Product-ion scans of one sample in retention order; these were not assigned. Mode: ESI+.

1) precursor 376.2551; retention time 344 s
86.0269[14%]
91.0209[2%]
115.0252[2%]
117.0413[23%]
119.0572[68%]
120.0603[8%]
130.9766[3%]
131.0585[9%]
133.0730[3%]
143.0585[3%]
145.0759[100%]
146.0799[16%]
157.0795[3%]
159.0930[42%]
160.0953[8%]
185.1123[5%]
249.1484[3%]
376.2550[5%]

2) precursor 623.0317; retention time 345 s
269.9228[4%]
289.9300[6%]
290.9154[4%]
331.9425[12%]
351.9505[9%]
353.9459[5%]
393.9629[20%]
395.9590[5%]
413.9698[16%]
415.9656[12%]
455.9818[20%]
457.9784[6%]
475.9892[22%]
477.9850[35%]
540.0034[100%]
541.0049[9%]
558.0151[30%]
623.0317[80%]

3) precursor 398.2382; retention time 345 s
174.9902[8%]
340.3451[5%]
398.2374[100%]

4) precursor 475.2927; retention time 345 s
70.0311[2%]
105.0025[10%]
138.9950[3%]
147.0920[3%]
195.0650[7%]
245.0492[5%]
251.0312[100%]
252.0342[13%]
269.0425[3%]
307.0970[65%]
308.1006[20%]
309.1083[3%]
311.2807[3%]
325.1065[4%]
363.1631[63%]
364.1667[18%]
419.2289[5%]

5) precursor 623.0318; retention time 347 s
269.9227[6%]
287.9354[5%]
289.9297[8%]
331.9427[13%]
351.9516[8%]
353.9463[5%]
393.9628[24%]
413.9712[17%]
415.9651[14%]
455.9833[20%]
457.9776[7%]
475.9898[24%]
477.9848[41%]
478.9840[5%]
540.0037[100%]
541.0060[10%]
558.0156[35%]
623.0319[81%]

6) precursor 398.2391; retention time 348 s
70.0302[20%]
283.2468[51%]
285.2279[17%]
297.2650[19%]
398.2354[100%]

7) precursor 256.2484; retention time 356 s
88.0428[14%]
102.0597[12%]
130.9763[4%]
148.9876[4%]
172.1467[4%]
186.1631[4%]
256.2474[100%]

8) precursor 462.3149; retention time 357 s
81.0350[3%]
299.0503[5%]
350.1831[17%]
351.1862[3%]
462.3126[100%]

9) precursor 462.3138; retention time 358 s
125.0293[3%]
333.1593[4%]
350.1840[10%]
351.1841[5%]
459.3608[4%]
462.3125[100%]

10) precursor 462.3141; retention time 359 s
225.0268[4%]
299.0453[3%]
350.1852[12%]
352.1948[3%]
462.3141[100%]

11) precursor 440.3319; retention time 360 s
109.0347[10%]
125.0317[5%]
152.0465[57%]
153.0484[6%]
154.0625[9%]
180.0432[35%]
181.0270[9%]
181.0456[6%]
183.1281[10%]
211.1264[6%]
229.1374[7%]
230.1378[4%]
311.2823[100%]
312.2824[5%]
325.2973[42%]
326.1900[5%]
438.1987[4%]

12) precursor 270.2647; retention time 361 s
83.0516[5%]
102.0618[12%]
116.0794[6%]
270.2652[100%]

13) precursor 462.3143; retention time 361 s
171.1165[7%]
197.0763[4%]
350.1837[11%]
352.2055[4%]
459.3499[6%]
462.3142[100%]

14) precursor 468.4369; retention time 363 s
85.0308[8%]
102.0598[10%]
311.2830[100%]
312.2871[17%]
328.3090[16%]
329.3185[6%]
368.3448[90%]
369.3485[31%]
468.4332[48%]

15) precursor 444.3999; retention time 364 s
85.0675[1%]
120.0496[1%]
154.0601[1%]
299.2449[2%]
311.2820[100%]
312.2858[27%]
313.2905[4%]
325.2995[12%]
326.3016[4%]
444.4034[11%]

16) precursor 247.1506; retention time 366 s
83.0282[8%]
98.0318[7%]
103.0250[10%]
107.0297[6%]
120.0515[27%]
121.0542[9%]
124.0591[100%]
137.0452[5%]
148.0630[52%]
153.0404[7%]
154.0480[30%]
165.0894[15%]

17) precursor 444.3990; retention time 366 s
72.9941[2%]
95.0568[2%]
129.0734[2%]
154.0582[2%]
311.2825[100%]
312.2863[29%]
313.2913[3%]
325.3004[12%]
326.3029[4%]
327.3084[2%]
444.3961[7%]

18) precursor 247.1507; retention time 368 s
83.0274[11%]
98.0272[8%]
107.0307[9%]
120.0527[26%]
124.0595[100%]
125.0603[11%]
148.0600[18%]
153.0400[7%]
154.0485[22%]
165.0918[9%]
245.1146[5%]

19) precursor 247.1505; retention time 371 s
98.0287[7%]
103.0238[3%]
107.0294[5%]
120.0519[28%]
124.0589[100%]
148.0625[19%]
153.0397[6%]
154.0495[17%]
165.0910[11%]
172.0900[4%]

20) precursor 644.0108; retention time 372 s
255.2153[29%]
283.2494[100%]
284.2538[23%]
285.2538[5%]
311.2827[26%]
312.2893[10%]
599.3148[5%]
640.5895[10%]
641.4085[91%]
641.5947[15%]
642.4099[52%]

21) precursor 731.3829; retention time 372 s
194.9809[3%]
195.0644[3%]
211.0609[2%]
299.0984[1%]
464.2295[1%]
520.2958[7%]
521.2985[2%]
522.2971[1%]
537.4891[1%]
538.2914[1%]
658.3164[1%]
675.3126[4%]
676.3204[2%]
699.3401[1%]
714.3766[8%]
715.3906[3%]
716.3746[3%]
731.3832[100%]

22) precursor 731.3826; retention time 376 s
194.9819[22%]
519.2565[5%]
520.2917[11%]
644.0201[5%]
675.3157[6%]
676.3355[5%]
714.3847[8%]
731.3838[100%]

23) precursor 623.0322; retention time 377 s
287.9343[6%]
289.9303[8%]
291.9255[5%]
329.9472[5%]
331.9427[12%]
351.9505[10%]
353.9459[5%]
393.9633[26%]
413.9700[15%]
415.9661[16%]
455.9819[23%]
457.9788[7%]
475.9891[23%]
477.9853[40%]
540.0038[100%]
541.0079[9%]
558.0154[33%]
623.0320[75%]

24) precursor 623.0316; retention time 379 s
269.9226[5%]
289.9311[7%]
290.9144[6%]
291.9271[5%]
331.9434[15%]
351.9510[10%]
353.9462[6%]
393.9637[23%]
413.9698[16%]
415.9667[15%]
455.9825[21%]
457.9797[7%]
475.9902[24%]
477.9842[39%]
540.0037[100%]
541.0070[9%]
558.0149[33%]
623.0317[80%]

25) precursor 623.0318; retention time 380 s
269.9225[6%]
289.9308[8%]
291.9269[5%]
331.9423[16%]
351.9503[11%]
373.9557[5%]
393.9634[28%]
395.9594[6%]
413.9691[16%]
415.9667[15%]
455.9830[21%]
457.9790[7%]
475.9893[26%]
477.9852[40%]
540.0034[100%]
541.0069[10%]
558.0153[33%]
623.0317[80%]

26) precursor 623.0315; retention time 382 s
269.9212[5%]
289.9302[8%]
290.9151[5%]
331.9435[13%]
351.9513[9%]
353.9468[5%]
373.9552[5%]
393.9635[25%]
413.9698[16%]
415.9663[14%]
455.9821[21%]
457.9791[6%]
475.9889[25%]
477.9853[41%]
540.0038[100%]
541.0060[9%]
558.0148[36%]
623.0320[80%]

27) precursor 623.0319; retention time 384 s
269.9232[6%]
289.9296[8%]
331.9439[14%]
351.9513[11%]
353.9473[6%]
373.9561[6%]
393.9636[23%]
395.9588[6%]
413.9698[14%]
415.9657[13%]
455.9819[20%]
457.9801[6%]
475.9885[23%]
477.9850[35%]
540.0040[100%]
541.0067[8%]
558.0152[34%]
623.0315[75%]

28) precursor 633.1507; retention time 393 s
73.0118[7%]
194.9825[6%]
223.0445[11%]
224.0456[6%]
225.0338[7%]
284.9976[10%]
286.0006[7%]
286.9939[7%]
299.0479[8%]
300.0492[10%]
301.0442[19%]
355.0590[15%]
356.0622[13%]
357.0589[24%]
358.0555[14%]
361.0179[15%]
373.0856[7%]
633.1510[100%]

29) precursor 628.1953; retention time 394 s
73.0120[18%]
149.0201[10%]
223.0457[63%]
225.0252[41%]
266.9828[13%]
281.0370[20%]
284.9959[58%]
285.9962[17%]
299.0492[69%]
300.0501[21%]
301.0492[10%]
355.0611[100%]
356.0604[36%]
357.0593[24%]
359.0193[31%]
360.0157[10%]
371.0900[15%]
625.0394[17%]

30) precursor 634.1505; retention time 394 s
194.9813[11%]
223.0447[29%]
225.0274[18%]
283.2512[15%]
284.9929[11%]
285.9978[17%]
287.0001[14%]
287.9917[9%]
299.0544[11%]
300.0475[17%]
301.0458[13%]
311.2837[11%]
355.0591[14%]
356.0583[28%]
357.0572[33%]
358.0585[38%]
359.0558[14%]
634.1517[100%]

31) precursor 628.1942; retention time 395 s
167.0319[10%]
223.0467[71%]
224.0470[12%]
225.0257[39%]
266.9846[17%]
281.0353[13%]
284.9960[58%]
285.9950[18%]
299.0496[75%]
300.0476[18%]
301.0462[15%]
355.0602[100%]
356.0608[50%]
357.0576[28%]
359.0206[23%]
371.0927[16%]
429.0819[9%]
625.0358[19%]

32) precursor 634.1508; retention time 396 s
167.0291[12%]
211.1251[12%]
223.0455[15%]
225.0439[14%]
226.0319[13%]
227.0304[14%]
285.9952[13%]
286.9923[17%]
299.0508[16%]
300.0486[12%]
301.0476[21%]
302.0514[12%]
355.0579[16%]
356.0591[22%]
357.0554[22%]
358.0600[18%]
362.0220[16%]
634.1489[100%]

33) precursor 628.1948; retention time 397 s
223.0463[53%]
224.0459[15%]
225.0264[50%]
227.0283[12%]
266.9808[13%]
281.0407[13%]
283.2522[17%]
284.9963[66%]
285.9971[19%]
299.0489[65%]
300.0540[12%]
355.0604[100%]
356.0593[48%]
357.0599[17%]
359.0199[28%]
371.0908[23%]
373.0745[14%]
625.0400[28%]

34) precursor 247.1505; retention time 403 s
83.0271[3%]
98.0287[6%]
107.0302[12%]
120.0543[14%]
124.0591[100%]
125.0630[6%]
148.0614[22%]
153.0419[2%]
154.0480[12%]
165.0922[3%]
173.0931[3%]
217.1118[5%]

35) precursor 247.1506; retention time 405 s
83.0274[5%]
98.0297[4%]
103.0233[3%]
107.0289[7%]
120.0522[11%]
124.0587[100%]
125.0591[9%]
148.0625[32%]
154.0488[15%]
165.0916[10%]
189.0922[4%]

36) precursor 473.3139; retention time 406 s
173.0131[5%]
249.0503[34%]
250.0528[8%]
251.0320[14%]
252.0310[4%]
305.1185[64%]
306.1215[10%]
307.0958[19%]
339.3120[4%]
361.1834[100%]
362.1862[46%]
363.1624[9%]
364.1675[5%]
417.2489[17%]
418.2537[5%]
470.3009[4%]
471.3275[4%]
473.3208[3%]

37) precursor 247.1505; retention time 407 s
70.0294[5%]
83.0283[3%]
98.0285[5%]
103.0225[4%]
107.0304[12%]
120.0526[25%]
124.0590[100%]
125.0621[10%]
148.0618[29%]
154.0483[10%]
165.0903[10%]

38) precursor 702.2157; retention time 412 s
194.9829[15%]
223.0449[39%]
225.0255[20%]
266.9845[13%]
284.9961[30%]
297.0705[17%]
299.0508[39%]
300.0525[12%]
341.0059[17%]
355.0600[100%]
356.0602[36%]
357.0558[25%]
358.0553[11%]
359.0206[41%]
360.0181[19%]
361.0176[13%]
371.0942[20%]
429.0871[14%]

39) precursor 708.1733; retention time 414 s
223.0471[5%]
224.0461[5%]
225.0433[7%]
299.0520[4%]
299.2449[4%]
300.0511[7%]
355.0620[8%]
356.0615[12%]
357.0606[16%]
358.0625[12%]
360.0163[6%]
361.0165[7%]
373.0888[5%]
431.0813[5%]
432.0804[5%]
537.4863[12%]
663.4566[6%]
708.1725[100%]

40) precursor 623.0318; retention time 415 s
269.9228[5%]
289.9300[7%]
290.9144[5%]
331.9429[13%]
351.9512[8%]
373.9559[5%]
393.9622[22%]
395.9586[5%]
413.9699[15%]
415.9651[12%]
455.9830[20%]
457.9762[6%]
475.9896[21%]
477.9853[40%]
540.0035[100%]
541.0060[9%]
558.0151[32%]
623.0316[75%]

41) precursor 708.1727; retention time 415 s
223.0460[10%]
225.0277[6%]
284.9936[6%]
286.9993[6%]
299.0503[6%]
299.2470[7%]
300.0483[9%]
301.0486[6%]
355.0607[7%]
356.0583[12%]
357.0587[12%]
358.0598[9%]
495.2597[10%]
523.4745[7%]
537.4835[7%]
551.3217[9%]
607.3901[6%]
708.1731[100%]

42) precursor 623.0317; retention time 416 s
269.9232[5%]
287.9339[5%]
289.9309[7%]
329.9479[4%]
331.9429[13%]
351.9501[12%]
353.9458[5%]
393.9630[26%]
413.9704[17%]
415.9669[14%]
455.9830[22%]
457.9799[7%]
475.9893[25%]
477.9852[39%]
540.0042[100%]
541.0069[8%]
558.0154[33%]
623.0320[80%]

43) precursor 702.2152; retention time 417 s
167.0309[9%]
223.0459[50%]
224.0449[11%]
225.0268[23%]
266.9859[12%]
281.0394[12%]
284.9969[34%]
299.0490[48%]
300.0499[17%]
341.0106[12%]
355.0603[100%]
356.0623[34%]
357.0591[24%]
359.0189[43%]
360.0191[17%]
361.0167[10%]
371.0893[13%]
429.0807[27%]

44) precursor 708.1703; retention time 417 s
225.0251[13%]
225.0477[11%]
284.9931[12%]
286.9928[24%]
299.0483[14%]
299.2456[22%]
301.0493[14%]
302.0464[10%]
355.0608[18%]
357.0603[18%]
495.2633[20%]
537.4847[17%]
538.4856[11%]
551.3289[27%]
552.3269[13%]
607.3899[21%]
663.4479[16%]
708.1672[100%]

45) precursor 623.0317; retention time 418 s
269.9214[6%]
289.9300[6%]
290.9142[5%]
331.9430[14%]
351.9501[10%]
353.9464[5%]
373.9548[5%]
393.9634[24%]
413.9697[17%]
415.9644[14%]
455.9811[20%]
457.9780[7%]
475.9889[24%]
477.9846[39%]
540.0032[100%]
541.0065[12%]
558.0144[34%]
623.0317[79%]

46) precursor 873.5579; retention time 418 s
299.2492[2%]
510.4510[1%]
617.3146[2%]
631.3345[4%]
632.3297[1%]
645.3475[5%]
646.3505[2%]
659.3607[1%]
873.5596[100%]

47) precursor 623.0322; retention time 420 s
125.9644[5%]
269.9228[5%]
289.9301[7%]
331.9426[15%]
333.9386[5%]
351.9501[10%]
353.9462[5%]
393.9634[26%]
413.9706[15%]
415.9661[15%]
455.9820[21%]
457.9777[6%]
475.9901[22%]
477.9850[37%]
540.0035[100%]
541.0051[10%]
558.0146[34%]
623.0320[82%]

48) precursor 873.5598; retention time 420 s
285.2303[2%]
510.4596[2%]
617.3098[5%]
618.3177[2%]
631.3253[4%]
632.3289[1%]
645.3467[5%]
646.3474[2%]
659.3231[1%]
659.3557[2%]
873.5595[100%]

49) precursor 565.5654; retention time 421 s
281.2810[20%]
282.2648[100%]
283.2712[19%]
284.2797[4%]
299.1639[2%]
299.2928[16%]
300.3009[4%]
309.3151[17%]
310.2988[85%]
311.3021[26%]
312.3093[3%]
327.2445[2%]
327.3238[16%]
328.3306[7%]

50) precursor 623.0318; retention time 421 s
287.9336[5%]
289.9308[8%]
290.9157[5%]
291.9263[5%]
331.9438[13%]
351.9504[9%]
353.9473[5%]
393.9630[25%]
413.9694[16%]
415.9655[13%]
455.9825[20%]
457.9795[8%]
475.9888[23%]
477.9851[41%]
540.0034[100%]
541.0065[10%]
558.0152[33%]
623.0317[78%]

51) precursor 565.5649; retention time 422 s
281.2824[12%]
282.2656[100%]
283.2682[24%]
284.2770[3%]
299.2923[18%]
300.3006[6%]
309.3152[14%]
310.2982[88%]
311.3013[23%]
327.3261[15%]
328.3279[4%]
565.5642[4%]

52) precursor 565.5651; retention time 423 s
190.8818[2%]
281.2830[15%]
282.2658[100%]
283.2692[21%]
284.2792[5%]
299.2933[21%]
300.2947[3%]
309.3144[17%]
310.2990[94%]
311.3019[27%]
312.3167[2%]
327.3259[14%]
328.3284[6%]
563.3582[1%]
565.5639[3%]

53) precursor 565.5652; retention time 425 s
109.0699[1%]
281.2821[17%]
282.2657[100%]
283.2684[21%]
284.2744[2%]
299.2920[18%]
300.2939[4%]
309.3144[12%]
310.2983[82%]
311.3010[19%]
312.3082[2%]
327.3246[13%]
328.3306[4%]
565.5644[2%]

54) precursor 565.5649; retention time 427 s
281.2822[18%]
282.2657[100%]
283.2692[19%]
299.2935[18%]
300.2966[3%]
309.3159[16%]
310.2984[98%]
311.3005[22%]
312.3055[3%]
327.3276[18%]
328.3296[5%]
565.5655[4%]

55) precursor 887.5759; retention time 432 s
419.2180[2%]
631.3470[3%]
632.3511[1%]
645.3445[7%]
647.3636[1%]
659.3604[2%]
717.4705[3%]
887.5742[100%]

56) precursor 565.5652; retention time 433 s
281.2819[15%]
282.2655[100%]
283.2688[21%]
284.2730[2%]
299.2934[15%]
300.2964[4%]
309.3143[12%]
310.2989[89%]
311.3015[21%]
312.3059[4%]
327.3250[15%]
328.3279[3%]
565.5649[3%]

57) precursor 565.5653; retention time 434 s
281.2819[14%]
282.2659[100%]
283.2690[23%]
284.2711[3%]
299.2923[17%]
300.2958[4%]
309.3138[13%]
310.2988[96%]
311.3014[22%]
312.3071[3%]
327.3253[15%]
328.3293[5%]
565.5657[4%]

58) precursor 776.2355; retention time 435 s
149.0204[10%]
167.0321[9%]
223.0453[32%]
224.0463[9%]
225.0273[14%]
281.0365[11%]
284.9962[28%]
299.0497[47%]
300.0495[12%]
341.0083[9%]
355.0604[100%]
356.0607[33%]
357.0587[19%]
359.0193[36%]
360.0210[14%]
371.0911[26%]
372.0930[11%]
429.0811[17%]

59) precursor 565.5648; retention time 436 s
281.2812[15%]
282.2658[100%]
283.2686[21%]
284.2740[3%]
299.2941[15%]
300.2935[3%]
309.3145[16%]
310.2988[99%]
311.3014[23%]
312.3080[3%]
327.3259[15%]
328.3285[4%]
565.5656[3%]

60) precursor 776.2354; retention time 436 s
223.0459[31%]
225.0253[14%]
266.9842[9%]
281.0374[8%]
284.9947[22%]
299.0493[49%]
300.0508[13%]
341.0094[11%]
355.0601[100%]
356.0612[34%]
357.0585[19%]
359.0196[39%]
360.0179[11%]
361.0193[9%]
371.0919[22%]
372.0952[14%]
429.0807[15%]
430.0861[8%]

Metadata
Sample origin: Staphylococcus sp.
Mass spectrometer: impact HD
Setting: human skin isolate
Medium: TSB
Material: culture extract of skin isolate
Extract: SPE HLB, 100% MeOH elution
Data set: Human Skin Microbiome Isolates
Keywords: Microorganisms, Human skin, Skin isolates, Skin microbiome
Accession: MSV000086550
